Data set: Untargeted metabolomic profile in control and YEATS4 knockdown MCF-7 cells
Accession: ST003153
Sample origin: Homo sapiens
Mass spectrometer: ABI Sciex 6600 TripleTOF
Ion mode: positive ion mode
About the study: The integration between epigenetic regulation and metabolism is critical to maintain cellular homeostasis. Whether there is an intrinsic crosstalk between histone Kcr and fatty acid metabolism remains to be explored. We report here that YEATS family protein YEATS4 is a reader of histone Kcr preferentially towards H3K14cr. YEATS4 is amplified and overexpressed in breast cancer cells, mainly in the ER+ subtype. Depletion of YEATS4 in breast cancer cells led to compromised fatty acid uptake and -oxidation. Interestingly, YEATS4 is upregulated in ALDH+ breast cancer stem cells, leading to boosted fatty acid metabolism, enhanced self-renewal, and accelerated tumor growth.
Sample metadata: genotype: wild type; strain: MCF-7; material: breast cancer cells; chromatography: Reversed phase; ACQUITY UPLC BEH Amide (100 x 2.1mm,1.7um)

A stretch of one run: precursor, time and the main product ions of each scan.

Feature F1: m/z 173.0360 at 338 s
[
m=48.9871 i=100
m=59.9880 i=86
m=63.0276 i=86
m=65.8877 i=86
m=69.9479 i=86
m=70.0678 i=86
m=71.0607 i=86
m=72.0832 i=86
m=84.0315 i=100
m=173.0327 i=100
]

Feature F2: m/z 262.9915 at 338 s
[
m=68.9967 i=11
m=94.0558 i=11
m=99.9165 i=11
m=104.9960 i=100
m=132.9652 i=11
m=163.1599 i=9
m=166.0828 i=11
m=194.9982 i=11
m=207.0905 i=11
m=224.8716 i=11
]

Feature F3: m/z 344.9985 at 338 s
[
m=104.9946 i=100
m=128.9575 i=7
m=141.9908 i=9
m=166.0411 i=3
m=180.9863 i=5
m=239.0112 i=7
m=262.9930 i=5
]

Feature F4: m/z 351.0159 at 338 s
[
m=104.9960 i=100
m=187.0024 i=15
]

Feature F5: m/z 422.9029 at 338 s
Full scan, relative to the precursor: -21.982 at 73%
[
m=51.9105 i=2
m=66.8931 i=2
m=104.9960 i=100
m=128.9559 i=80
m=187.0005 i=20
m=234.9267 i=43
m=250.9545 i=5
m=300.9884 i=5
m=340.9000 i=83
m=385.3648 i=5
]

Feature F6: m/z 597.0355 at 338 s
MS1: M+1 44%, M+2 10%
[
m=104.9946 i=6
m=128.9559 i=12
m=187.0005 i=26
m=234.9332 i=10
m=269.0097 i=100
m=316.9301 i=11
m=351.0211 i=6
m=384.9676 i=8
m=428.9900 i=10
m=433.0076 i=8
]

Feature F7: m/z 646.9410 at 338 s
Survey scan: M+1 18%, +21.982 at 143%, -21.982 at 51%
[
m=128.9575 i=29
m=190.9648 i=10
m=274.9243 i=10
m=316.9326 i=34
m=356.9333 i=45
m=398.9455 i=20
m=422.8991 i=70
m=438.9232 i=65
m=504.9034 i=100
m=520.9413 i=24
]

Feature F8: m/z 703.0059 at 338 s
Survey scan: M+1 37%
[
m=120.0088 i=6
m=128.9559 i=23
m=292.9745 i=100
m=356.9386 i=6
m=374.9824 i=51
m=422.9077 i=6
m=438.9380 i=10
m=456.9922 i=39
m=520.9252 i=10
m=538.9937 i=21
]

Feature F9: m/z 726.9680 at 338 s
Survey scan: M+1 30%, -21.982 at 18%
[
m=120.0073 i=15
m=128.9607 i=29
m=292.9721 i=29
m=316.9376 i=22
m=398.9455 i=55
m=456.9803 i=22
m=480.9544 i=100
m=541.0185 i=22
m=562.9515 i=61
m=644.9660 i=36
]

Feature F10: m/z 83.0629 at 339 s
[
m=40.0589 i=5
m=40.9470 i=5
m=42.0360 i=100
m=43.0415 i=5
m=45.0618 i=5
m=47.0705 i=5
m=48.0328 i=5
m=54.0401 i=5
m=56.0492 i=16
m=66.0327 i=5
]

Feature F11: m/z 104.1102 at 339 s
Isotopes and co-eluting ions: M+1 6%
[
m=42.0333 i=5
m=43.0157 i=5
m=44.0496 i=29
m=45.0354 i=39
m=48.0766 i=5
m=56.0492 i=5
m=58.0640 i=74
m=59.0782 i=5
m=60.0827 i=100
m=104.1094 i=10
]

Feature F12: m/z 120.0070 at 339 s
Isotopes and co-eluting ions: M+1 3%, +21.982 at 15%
[
m=43.0185 i=3
m=46.0292 i=8
m=56.0503 i=100
m=57.0352 i=15
m=58.0672 i=34
m=59.0739 i=22
m=60.0838 i=3
m=74.0617 i=22
m=84.0482 i=3
m=102.0931 i=28
]

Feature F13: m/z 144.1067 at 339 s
[
m=56.0524 i=2
m=58.0662 i=100
m=59.0739 i=34
m=65.0406 i=2
m=70.9955 i=4
m=84.0856 i=2
m=86.0206 i=2
m=112.0265 i=9
m=113.0313 i=50
m=126.0409 i=13
]

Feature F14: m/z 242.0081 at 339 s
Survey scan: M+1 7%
[
m=58.0672 i=19
m=62.9830 i=100
m=73.0781 i=5
m=80.0576 i=5
m=98.9762 i=14
m=99.9826 i=9
m=113.0328 i=47
m=120.0042 i=88
m=141.9908 i=9
m=160.0442 i=9
]

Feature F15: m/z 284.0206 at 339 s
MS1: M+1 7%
[
m=104.9931 i=3
m=120.0073 i=100
]

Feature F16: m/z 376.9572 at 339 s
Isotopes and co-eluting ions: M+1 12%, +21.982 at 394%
[
m=120.0134 i=6
m=128.9559 i=100
m=130.9634 i=3
m=168.9531 i=3
m=234.9289 i=12
]

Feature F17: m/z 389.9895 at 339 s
[
m=84.9642 i=2
m=128.9591 i=100
]

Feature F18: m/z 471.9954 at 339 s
[
m=41.0046 i=3
m=96.0825 i=3
m=128.9559 i=100
m=141.1797 i=3
m=234.9246 i=8
m=274.9173 i=8
m=307.9798 i=16
m=331.9427 i=5
m=390.0220 i=5
m=414.1503 i=5
]

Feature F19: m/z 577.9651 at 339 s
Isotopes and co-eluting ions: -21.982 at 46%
[
m=128.9559 i=23
m=234.9310 i=23
m=316.9402 i=56
m=329.9613 i=31
m=331.9376 i=100
m=352.0093 i=38
m=373.9925 i=31
m=411.9767 i=65
m=413.9444 i=54
m=456.0014 i=54
]

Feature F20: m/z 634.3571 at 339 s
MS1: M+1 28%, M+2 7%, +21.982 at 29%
[
m=120.0073 i=1
m=128.9543 i=1
m=212.2429 i=1
m=316.9326 i=1
m=371.9325 i=1
m=413.9559 i=1
m=468.9669 i=1
m=487.2904 i=1
m=552.8505 i=2
m=634.3563 i=100
]

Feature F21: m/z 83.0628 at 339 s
[
m=41.0172 i=5
m=42.0360 i=100
m=42.9264 i=5
m=44.0244 i=5
m=46.8990 i=5
m=48.9026 i=5
m=49.0462 i=5
m=56.0535 i=11
m=66.0384 i=11
m=83.0629 i=11
]

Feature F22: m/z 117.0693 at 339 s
[
m=42.0342 i=17
m=44.0151 i=32
m=54.0329 i=72
m=55.0208 i=80
m=58.0544 i=13
m=71.0607 i=100
m=72.0474 i=52
m=76.0401 i=13
m=82.0338 i=54
m=99.0587 i=35
]

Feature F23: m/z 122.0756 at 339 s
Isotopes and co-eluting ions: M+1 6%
[
m=42.0351 i=100
m=52.0200 i=4
m=54.0349 i=19
m=56.0492 i=4
m=78.0347 i=2
m=80.0513 i=5
m=81.0502 i=23
m=122.0745 i=2
]

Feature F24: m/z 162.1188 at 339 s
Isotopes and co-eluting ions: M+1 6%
[
m=43.0194 i=86
m=44.0496 i=7
m=57.0352 i=21
m=58.0651 i=15
m=59.0739 i=10
m=60.0817 i=77
m=85.0316 i=100
m=102.0945 i=63
m=103.0424 i=76
m=162.1168 i=17
]

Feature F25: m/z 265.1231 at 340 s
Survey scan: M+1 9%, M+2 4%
[
m=81.0477 i=8
m=122.0760 i=100
m=144.0513 i=18
]

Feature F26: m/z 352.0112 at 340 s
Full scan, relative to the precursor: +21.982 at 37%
[
m=81.0477 i=15
m=122.0745 i=100
m=128.9559 i=29
m=144.0513 i=16
]

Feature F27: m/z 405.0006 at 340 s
[
m=61.9932 i=3
m=70.0655 i=3
m=104.9888 i=3
m=128.9575 i=100
m=130.8685 i=3
m=185.0262 i=3
m=276.2705 i=3
m=277.0349 i=3
m=308.8683 i=3
m=331.1086 i=7
]

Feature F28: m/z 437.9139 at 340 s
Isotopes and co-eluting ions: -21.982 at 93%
[
m=128.9559 i=52
m=234.9224 i=18
m=235.9251 i=7
m=250.9612 i=7
m=287.9543 i=13
m=291.9843 i=7
m=331.9786 i=10
m=340.9001 i=100
m=349.9951 i=7
m=393.9173 i=7
]

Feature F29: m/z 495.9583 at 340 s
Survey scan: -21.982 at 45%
[
m=128.9559 i=67
m=234.9246 i=73
m=291.9867 i=13
m=301.9645 i=13
m=316.9427 i=39
m=329.9690 i=63
m=331.9504 i=100
m=337.0009 i=13
m=340.9052 i=19
m=347.9761 i=13
]

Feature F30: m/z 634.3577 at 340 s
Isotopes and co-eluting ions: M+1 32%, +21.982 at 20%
[
m=70.0678 i=1
m=120.0104 i=1
m=128.9591 i=1
m=237.1485 i=1
m=261.0707 i=1
m=331.9453 i=1
m=398.2245 i=1
m=468.9608 i=1
m=473.2802 i=1
m=634.3599 i=100
]

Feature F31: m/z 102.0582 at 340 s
[
m=41.0433 i=19
m=42.0369 i=28
m=43.0553 i=19
m=44.0150 i=8
m=46.0053 i=8
m=46.9962 i=8
m=53.0774 i=9
m=56.0513 i=61
m=58.0672 i=100
m=59.0739 i=28
]

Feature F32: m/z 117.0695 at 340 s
[
m=42.0351 i=11
m=44.0150 i=35
m=54.0359 i=100
m=55.0208 i=31
m=57.0490 i=7
m=71.0630 i=67
m=72.0473 i=42
m=82.0324 i=41
m=99.0586 i=24
m=100.0401 i=7
]

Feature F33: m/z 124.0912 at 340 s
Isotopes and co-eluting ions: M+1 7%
[
m=42.0342 i=100
m=80.0500 i=2
m=81.0451 i=2
m=83.0014 i=2
m=96.0686 i=2
m=109.0683 i=2
m=111.0083 i=2
]

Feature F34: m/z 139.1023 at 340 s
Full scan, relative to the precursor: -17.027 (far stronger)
[
m=41.9113 i=2
m=42.0342 i=40
m=54.0339 i=28
m=56.9672 i=7
m=80.0550 i=5
m=81.0464 i=100
m=82.0566 i=5
m=93.0458 i=5
m=96.0714 i=5
m=122.0728 i=46
]

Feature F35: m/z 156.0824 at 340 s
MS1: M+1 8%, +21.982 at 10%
[
m=56.0524 i=12
m=68.0544 i=3
m=69.0446 i=3
m=81.0451 i=10
m=82.0541 i=22
m=83.0616 i=71
m=93.0458 i=42
m=95.0630 i=7
m=96.0576 i=34
m=110.0760 i=100
]

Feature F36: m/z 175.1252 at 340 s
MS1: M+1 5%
[
m=60.0566 i=10
m=70.0666 i=100
m=116.0725 i=4
]

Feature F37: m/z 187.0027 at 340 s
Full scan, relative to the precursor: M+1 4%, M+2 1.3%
[
m=44.0533 i=11
m=59.0868 i=11
m=60.0577 i=11
m=65.9961 i=11
m=70.0666 i=100
m=72.0843 i=11
m=84.0469 i=11
m=84.9641 i=11
m=88.0224 i=21
m=104.9974 i=54
]

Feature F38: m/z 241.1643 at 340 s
[
m=42.0360 i=3
m=44.0300 i=3
m=54.9843 i=6
m=58.0672 i=15
m=70.0702 i=3
m=84.0855 i=12
m=98.9761 i=68
m=128.1098 i=12
m=196.1006 i=15
m=241.1646 i=100
]

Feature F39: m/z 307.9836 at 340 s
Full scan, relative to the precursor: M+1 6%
[
m=76.0229 i=2
m=84.9654 i=3
m=98.9747 i=2
m=128.9574 i=100
m=241.1734 i=3
]

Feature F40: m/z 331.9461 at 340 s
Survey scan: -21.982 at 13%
[
m=84.9654 i=2
m=128.9574 i=100
m=141.9907 i=2
m=181.9801 i=4
m=203.1554 i=2
]

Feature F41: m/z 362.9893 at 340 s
[
m=55.9556 i=10
m=84.9732 i=10
m=128.9590 i=100
m=142.0359 i=10
m=158.0325 i=10
m=164.0298 i=10
m=166.9713 i=10
m=228.0608 i=10
m=265.9732 i=10
m=266.1222 i=10
]

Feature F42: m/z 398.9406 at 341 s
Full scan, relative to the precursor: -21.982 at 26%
[
m=61.0100 i=17
m=97.0339 i=17
m=102.0561 i=22
m=128.9558 i=47
m=136.0637 i=47
m=232.0918 i=11
m=234.9265 i=22
m=250.1024 i=100
m=298.1132 i=17
m=316.9299 i=11
]

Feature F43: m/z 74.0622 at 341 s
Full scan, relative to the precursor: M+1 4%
[
m=40.0206 i=29
m=41.0271 i=67
m=41.8330 i=33
m=42.0369 i=100
m=43.0148 i=29
m=44.0505 i=33
m=44.9053 i=29
m=57.0468 i=33
m=58.0490 i=33
m=65.5265 i=33
]

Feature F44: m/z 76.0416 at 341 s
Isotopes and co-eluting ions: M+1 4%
[
m=42.0114 i=40
m=43.0074 i=100
m=46.0225 i=20
m=47.0136 i=80
m=47.2577 i=20
m=52.7768 i=20
m=53.9925 i=20
m=58.0715 i=20
m=63.6719 i=20
m=67.0817 i=20
]

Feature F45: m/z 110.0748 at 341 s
[
m=56.0513 i=100
m=66.0360 i=50
m=67.9431 i=25
m=69.0492 i=25
m=81.0476 i=25
m=82.0579 i=25
m=83.0616 i=75
m=93.0472 i=50
m=94.0694 i=25
m=99.8645 i=25
]

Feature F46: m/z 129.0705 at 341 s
[
m=56.0513 i=20
m=61.9754 i=4
m=66.0349 i=7
m=83.0628 i=100
m=84.9654 i=5
]

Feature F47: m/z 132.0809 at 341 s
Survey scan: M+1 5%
[
m=41.0388 i=12
m=43.0313 i=16
m=44.0505 i=100
m=56.0513 i=4
m=58.0672 i=4
m=62.9294 i=5
m=68.0509 i=34
m=83.0616 i=26
m=86.0623 i=19
m=90.0580 i=6
]

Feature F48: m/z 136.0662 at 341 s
[
m=65.0405 i=6
m=67.0311 i=6
m=77.0162 i=6
m=80.0499 i=6
m=86.0662 i=6
m=91.0530 i=6
m=92.0265 i=12
m=94.0449 i=15
m=119.0392 i=100
m=136.0669 i=37
]

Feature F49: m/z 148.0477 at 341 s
[
m=44.9797 i=3
m=46.9962 i=21
m=62.9829 i=18
m=74.0073 i=100
m=88.0237 i=11
m=102.0035 i=7
m=120.0118 i=3
]

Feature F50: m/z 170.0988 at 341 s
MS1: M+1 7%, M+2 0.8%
[
m=56.0502 i=6
m=68.0497 i=5
m=81.0489 i=9
m=83.0628 i=37
m=95.0630 i=6
m=96.0700 i=23
m=97.0754 i=10
m=107.0653 i=3
m=109.0785 i=14
m=124.0904 i=100
]

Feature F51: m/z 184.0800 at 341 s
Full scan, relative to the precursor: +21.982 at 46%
[
m=45.0344 i=22
m=60.0827 i=9
m=71.0748 i=25
m=81.0489 i=11
m=83.0628 i=26
m=86.0988 i=100
m=98.9859 i=58
m=109.0785 i=11
m=124.0888 i=35
m=125.0032 i=81
]

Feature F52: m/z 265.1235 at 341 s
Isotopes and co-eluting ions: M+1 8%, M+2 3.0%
[
m=81.0464 i=7
m=122.0759 i=100
m=144.0529 i=17
]

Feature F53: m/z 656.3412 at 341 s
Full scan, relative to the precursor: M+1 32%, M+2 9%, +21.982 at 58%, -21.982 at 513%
[
m=81.0476 i=4
m=122.0759 i=100
m=144.0529 i=16
m=656.3328 i=14
]

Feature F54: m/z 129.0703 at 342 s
[
m=56.0524 i=23
m=61.9777 i=3
m=66.0372 i=8
m=83.0629 i=100
m=84.9668 i=4
]

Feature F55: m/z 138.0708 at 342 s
[
m=56.0492 i=15
m=66.0350 i=8
m=69.0493 i=4
m=83.0629 i=100
m=95.0726 i=4
m=96.0563 i=8
]

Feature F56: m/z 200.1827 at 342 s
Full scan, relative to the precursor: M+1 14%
[
m=44.0496 i=6
m=54.0349 i=6
m=54.9874 i=9
m=70.0655 i=57
m=72.0820 i=13
m=84.0843 i=13
m=95.0630 i=6
m=98.9776 i=100
m=112.0905 i=13
m=114.0976 i=16
]

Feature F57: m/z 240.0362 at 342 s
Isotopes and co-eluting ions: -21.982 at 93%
[
m=56.0513 i=50
m=56.9662 i=50
m=62.9774 i=50
m=70.0631 i=50
m=83.0616 i=50
m=84.9733 i=50
m=95.0507 i=50
m=98.9790 i=100
m=112.0875 i=50
m=128.9639 i=100
]

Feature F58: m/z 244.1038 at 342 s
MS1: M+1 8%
[
m=44.0496 i=3
m=70.0678 i=5
m=72.0820 i=100
m=116.0757 i=3
]

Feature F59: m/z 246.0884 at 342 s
[
m=45.0552 i=3
m=62.9808 i=47
m=70.0667 i=43
m=72.0820 i=17
m=88.0449 i=3
m=106.0730 i=3
m=114.0601 i=3
m=120.0073 i=100
m=164.0317 i=46
m=182.0713 i=5
]

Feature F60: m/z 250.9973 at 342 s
[
m=59.0523 i=3
m=70.0678 i=10
m=84.9668 i=17
m=120.0057 i=10
m=128.9559 i=100
m=144.0513 i=14
m=164.0299 i=7
m=196.9775 i=14
m=216.1281 i=7
m=223.9832 i=51
]

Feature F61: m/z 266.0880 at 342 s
[
m=42.0342 i=4
m=72.0820 i=12
m=81.0464 i=18
m=82.0490 i=11
m=122.0745 i=99
m=123.0781 i=100
m=128.9591 i=4
m=144.0513 i=28
m=145.0533 i=26
]

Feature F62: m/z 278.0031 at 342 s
[
m=72.0820 i=9
m=81.0490 i=9
m=82.0490 i=9
m=84.0804 i=9
m=120.0104 i=23
m=122.0745 i=91
m=123.0781 i=100
m=144.0547 i=19
m=146.9841 i=14
m=163.0684 i=23
]

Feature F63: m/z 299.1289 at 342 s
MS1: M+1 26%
[
m=81.0464 i=56
m=86.0063 i=28
m=120.0073 i=100
m=122.0760 i=86
m=123.0859 i=56
m=142.0427 i=28
m=151.1018 i=96
m=163.1042 i=42
m=183.0777 i=42
m=249.1478 i=42
]

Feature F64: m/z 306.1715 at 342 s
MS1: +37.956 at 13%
[
m=70.0667 i=100
m=73.0661 i=34
m=120.0104 i=34
m=140.0232 i=34
m=164.0335 i=34
m=175.1262 i=50
m=183.0720 i=34
m=186.0350 i=50
m=214.0300 i=34
m=243.0607 i=34
]

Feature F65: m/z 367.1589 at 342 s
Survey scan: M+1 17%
[
m=42.0342 i=2
m=81.0452 i=7
m=122.0745 i=43
m=128.9575 i=10
m=176.1506 i=10
m=182.0713 i=12
m=210.0598 i=17
m=228.0779 i=100
m=244.1663 i=5
m=246.0916 i=22
]

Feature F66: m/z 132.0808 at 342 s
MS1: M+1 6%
[
m=41.0406 i=15
m=43.0323 i=10
m=44.0515 i=100
m=58.0672 i=9
m=68.0498 i=34
m=86.0636 i=34
m=90.0607 i=9
]

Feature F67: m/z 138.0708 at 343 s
[
m=42.9208 i=17
m=43.0259 i=17
m=44.0524 i=34
m=45.0467 i=17
m=63.9930 i=17
m=68.0509 i=34
m=69.0481 i=17
m=86.0623 i=69
m=87.0810 i=34
m=96.0604 i=100
]

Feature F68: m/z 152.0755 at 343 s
[
m=42.0333 i=20
m=59.0480 i=20
m=61.9489 i=20
m=66.9345 i=20
m=77.0385 i=20
m=79.0423 i=20
m=80.0500 i=20
m=92.0522 i=40
m=107.0756 i=100
m=134.0663 i=40
]

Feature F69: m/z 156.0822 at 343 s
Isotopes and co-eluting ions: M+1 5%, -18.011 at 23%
[
m=56.0492 i=6
m=68.0533 i=5
m=69.0458 i=11
m=81.0490 i=6
m=82.0554 i=10
m=83.0629 i=36
m=93.0459 i=25
m=95.0658 i=6
m=96.0577 i=100
m=110.0731 i=68
]

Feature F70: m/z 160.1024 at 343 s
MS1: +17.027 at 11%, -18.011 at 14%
[
m=56.0503 i=16
m=62.9830 i=21
m=69.0505 i=11
m=82.0656 i=16
m=83.0655 i=16
m=93.0459 i=16
m=96.0577 i=40
m=100.0768 i=100
m=110.0731 i=21
m=114.0421 i=16
]

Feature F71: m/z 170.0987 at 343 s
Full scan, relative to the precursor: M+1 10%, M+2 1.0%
[
m=56.0503 i=10
m=68.0498 i=7
m=81.0464 i=8
m=83.0616 i=47
m=95.0617 i=3
m=96.0701 i=21
m=97.0797 i=12
m=109.0801 i=14
m=124.0920 i=100
m=125.0740 i=5
]

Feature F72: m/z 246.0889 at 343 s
[
m=56.0545 i=8
m=62.9830 i=65
m=68.0533 i=8
m=70.0655 i=84
m=83.0616 i=41
m=96.0701 i=16
m=109.0801 i=20
m=120.0057 i=95
m=124.0889 i=87
m=164.0335 i=100
]

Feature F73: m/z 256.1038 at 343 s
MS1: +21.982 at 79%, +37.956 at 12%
[
m=60.0827 i=31
m=62.9808 i=21
m=70.0667 i=21
m=86.1002 i=41
m=104.1108 i=56
m=113.9911 i=21
m=123.0609 i=21
m=124.0482 i=21
m=125.0048 i=51
m=166.0701 i=100
]

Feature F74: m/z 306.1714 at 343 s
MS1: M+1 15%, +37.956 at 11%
[
m=60.0577 i=27
m=70.0667 i=40
m=90.0607 i=27
m=150.0567 i=27
m=158.0291 i=27
m=165.0448 i=27
m=175.1299 i=27
m=186.0312 i=88
m=243.0476 i=100
m=289.1479 i=53
]

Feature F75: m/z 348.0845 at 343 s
[
m=41.0514 i=6
m=55.9189 i=6
m=64.9624 i=6
m=72.0820 i=12
m=94.0409 i=12
m=97.0326 i=12
m=98.9874 i=18
m=128.9543 i=56
m=136.0654 i=100
m=164.0407 i=12
]

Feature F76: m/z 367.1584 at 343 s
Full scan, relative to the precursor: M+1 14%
[
m=42.0315 i=2
m=81.0439 i=5
m=122.0760 i=55
m=128.9591 i=12
m=176.1543 i=9
m=182.0694 i=9
m=210.0680 i=25
m=228.0737 i=100
m=244.1707 i=5
m=246.0938 i=12
]

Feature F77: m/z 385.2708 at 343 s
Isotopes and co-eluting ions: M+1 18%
[
m=70.0667 i=54
m=112.0934 i=27
m=122.0714 i=27
m=128.9575 i=54
m=144.0513 i=27
m=175.1243 i=40
m=210.0619 i=27
m=228.0779 i=40
m=368.2367 i=54
m=385.2766 i=100
]

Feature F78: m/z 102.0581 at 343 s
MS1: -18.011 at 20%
[
m=41.0406 i=37
m=42.0360 i=19
m=43.0581 i=28
m=45.9100 i=9
m=56.0513 i=56
m=58.0651 i=100
m=59.0739 i=19
m=60.0457 i=9
m=61.0331 i=9
m=84.9512 i=9
]

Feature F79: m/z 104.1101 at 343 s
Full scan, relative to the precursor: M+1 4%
[
m=41.0424 i=3
m=42.0351 i=5
m=43.9256 i=5
m=44.0496 i=29
m=45.0334 i=31
m=56.0524 i=3
m=58.0661 i=96
m=59.0750 i=8
m=60.0838 i=100
m=104.1065 i=11
]

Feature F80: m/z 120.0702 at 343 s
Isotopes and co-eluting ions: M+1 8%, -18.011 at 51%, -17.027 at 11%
[
m=43.0194 i=3
m=46.0301 i=4
m=56.0513 i=100
m=57.0352 i=17
m=58.0661 i=14
m=59.0739 i=8
m=74.0617 i=27
m=102.0944 i=11
]

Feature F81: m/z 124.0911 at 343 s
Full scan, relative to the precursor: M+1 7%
[
m=42.0351 i=100
m=56.0503 i=17
m=57.0362 i=3
m=68.0544 i=3
m=74.0617 i=6
m=82.0541 i=3
m=83.0629 i=3
]

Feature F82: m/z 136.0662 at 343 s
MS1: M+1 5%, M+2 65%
[
m=42.0369 i=2
m=65.0134 i=8
m=67.0311 i=10
m=70.0608 i=2
m=91.0557 i=4
m=92.0252 i=16
m=94.0422 i=8
m=109.0169 i=8
m=119.0377 i=100
m=136.0653 i=29
]

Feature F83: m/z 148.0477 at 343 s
[
m=44.9797 i=4
m=46.9972 i=23
m=62.9830 i=3
m=74.0073 i=100
m=88.0225 i=11
m=102.0007 i=11
m=120.0149 i=3
]

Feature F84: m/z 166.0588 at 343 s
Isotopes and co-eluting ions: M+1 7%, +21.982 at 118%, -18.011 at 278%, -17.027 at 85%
[
m=46.0282 i=6
m=56.0503 i=100
m=57.0330 i=4
m=65.0077 i=5
m=74.0254 i=100
m=75.0288 i=17
m=84.0495 i=6
m=102.0575 i=20
m=103.0595 i=5
m=120.0827 i=13
]

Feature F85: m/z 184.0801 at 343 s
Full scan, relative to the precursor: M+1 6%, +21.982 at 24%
[
m=45.0344 i=15
m=56.0513 i=7
m=58.0672 i=8
m=60.0816 i=22
m=71.0749 i=26
m=74.0254 i=7
m=86.0975 i=100
m=98.9859 i=47
m=104.1079 i=9
m=125.0032 i=83
]

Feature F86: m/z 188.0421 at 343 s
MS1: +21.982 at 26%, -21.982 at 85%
[
m=43.0553 i=20
m=45.0353 i=20
m=72.0843 i=80
m=84.0520 i=40
m=98.9859 i=40
m=100.0809 i=100
m=104.9528 i=40
m=114.0931 i=40
m=115.0498 i=40
m=125.0048 i=60
]

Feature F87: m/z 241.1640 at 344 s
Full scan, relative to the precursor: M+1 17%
[
m=54.9885 i=5
m=58.0661 i=35
m=63.0622 i=5
m=70.0702 i=5
m=84.0830 i=22
m=98.9775 i=90
m=128.1114 i=19
m=196.1027 i=17
m=223.9810 i=8
m=241.1669 i=100
]

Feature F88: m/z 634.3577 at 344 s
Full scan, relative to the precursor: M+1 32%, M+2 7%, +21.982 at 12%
[
m=98.9873 i=1
m=145.0397 i=1
m=241.1625 i=2
m=398.2440 i=2
m=473.2708 i=1
m=487.2747 i=1
m=552.8469 i=1
m=569.8815 i=1
m=632.4036 i=1
m=634.3596 i=100
]

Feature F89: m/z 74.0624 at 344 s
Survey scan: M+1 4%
[
m=41.0280 i=33
m=42.0132 i=33
m=43.0175 i=33
m=44.1784 i=33
m=45.0353 i=67
m=53.8017 i=33
m=55.8558 i=33
m=56.0534 i=33
m=57.0373 i=100
m=59.0167 i=33
]

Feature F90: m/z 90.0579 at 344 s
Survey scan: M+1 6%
[
m=42.0333 i=2
m=44.0505 i=100
m=44.9976 i=4
]

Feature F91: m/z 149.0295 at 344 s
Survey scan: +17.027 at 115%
[
m=46.9953 i=35
m=62.9796 i=14
m=65.0406 i=100
m=74.0061 i=71
m=75.0069 i=51
m=88.0211 i=14
m=93.0364 i=28
m=103.0067 i=28
m=121.0301 i=21
m=149.0289 i=21
]

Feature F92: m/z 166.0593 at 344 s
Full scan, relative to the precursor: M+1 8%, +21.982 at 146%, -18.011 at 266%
[
m=46.0291 i=6
m=56.0503 i=85
m=61.0100 i=3
m=65.0100 i=6
m=74.0254 i=100
m=75.0300 i=17
m=84.0482 i=6
m=102.0575 i=22
m=103.0566 i=10
m=120.0842 i=14
]

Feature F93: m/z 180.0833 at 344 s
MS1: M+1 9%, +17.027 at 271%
[
m=45.0353 i=25
m=56.0555 i=100
m=56.9683 i=100
m=57.0691 i=50
m=60.0479 i=25
m=74.0254 i=100
m=79.0560 i=50
m=93.0486 i=50
m=110.0730 i=75
m=134.0743 i=50
]

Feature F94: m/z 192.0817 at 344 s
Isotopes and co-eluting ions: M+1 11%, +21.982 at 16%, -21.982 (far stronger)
[
m=45.9081 i=50
m=47.0184 i=50
m=56.9662 i=100
m=58.9962 i=50
m=68.9057 i=50
m=82.0566 i=50
m=85.0924 i=50
m=100.0050 i=50
m=102.0959 i=50
m=104.0133 i=50
]

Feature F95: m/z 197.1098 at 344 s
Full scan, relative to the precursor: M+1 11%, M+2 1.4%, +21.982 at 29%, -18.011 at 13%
[
m=68.0509 i=10
m=83.0616 i=16
m=93.0472 i=12
m=95.0630 i=80
m=110.0745 i=100
m=152.0863 i=3
]

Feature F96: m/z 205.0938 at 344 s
[
m=44.0132 i=13
m=46.0349 i=13
m=68.0509 i=26
m=70.0678 i=100
m=85.0289 i=26
m=95.0630 i=65
m=98.0625 i=26
m=110.0716 i=88
m=118.0645 i=26
m=152.0880 i=26
]

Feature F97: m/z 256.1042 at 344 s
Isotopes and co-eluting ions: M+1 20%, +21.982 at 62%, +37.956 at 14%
[
m=56.0503 i=7
m=60.0838 i=15
m=62.9841 i=7
m=86.1001 i=73
m=104.1122 i=30
m=123.0593 i=15
m=124.0450 i=15
m=125.0032 i=37
m=166.0664 i=100
m=184.0792 i=22
]

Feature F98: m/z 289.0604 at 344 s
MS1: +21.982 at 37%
[
m=112.0264 i=50
m=116.0241 i=50
m=128.9591 i=75
m=129.9569 i=50
m=140.0182 i=75
m=144.9314 i=50
m=158.0343 i=75
m=186.0331 i=100
m=197.0445 i=75
m=243.0541 i=100
]

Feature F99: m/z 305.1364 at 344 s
[
m=95.0630 i=12
m=112.0889 i=12
m=120.0072 i=34
m=124.0794 i=12
m=150.0584 i=16
m=152.0742 i=12
m=164.0370 i=100
m=214.1059 i=12
m=226.1040 i=12
m=270.1010 i=16
]

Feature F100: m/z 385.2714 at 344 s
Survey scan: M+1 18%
[
m=70.0678 i=52
m=86.0975 i=35
m=128.9575 i=35
m=140.0864 i=35
m=157.1117 i=52
m=164.0316 i=35
m=175.1224 i=70
m=229.1637 i=52
m=368.2473 i=52
m=385.2681 i=100
]
